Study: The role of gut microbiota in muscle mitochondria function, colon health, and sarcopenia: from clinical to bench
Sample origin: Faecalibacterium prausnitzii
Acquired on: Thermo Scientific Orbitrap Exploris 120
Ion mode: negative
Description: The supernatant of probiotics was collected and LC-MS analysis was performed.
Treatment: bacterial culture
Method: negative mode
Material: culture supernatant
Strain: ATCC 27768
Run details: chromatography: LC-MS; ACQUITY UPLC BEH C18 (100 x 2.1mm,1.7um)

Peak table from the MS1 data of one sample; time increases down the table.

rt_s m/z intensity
230 411.2 4.8e5
230 765.2 4.1e5
230 705.2 2.5e5
230 877.3 2.0e5
230 379.1 1.8e5
230 275.1 2.1e6
230 263.1 1.9e6
230 143.0 1.8e6
230 281.1 1.6e6
230 97.0 1.6e6
230 727.3 1.5e6
230 526.8 1.4e6
230 302.1 1.4e6
230 287.6 1.3e6
230 484.3 1.0e6
230 119.0 1.0e6
230 744.3 8.5e5
230 297.1 8.1e5
230 173.1 7.5e5
230 83.0 7.4e5
230 216.1 7.3e5
230 527.3 6.7e5
230 389.2 6.6e5
230 645.3 6.3e5
230 348.1 5.5e5
230 456.2 5.4e5
230 323.1 5.2e5
230 823.4 5.1e5
230 615.3 4.4e5
230 649.3 3.8e5
230 156.0 3.2e5
230 698.3 2.2e5
230 706.8 1.9e5
231 569.2 1.9e6
231 515.2 1.8e6
231 376.1 1.6e6
231 510.1 1.3e6
231 628.3 1.1e6
231 856.9 9.8e5
231 524.3 9.5e5
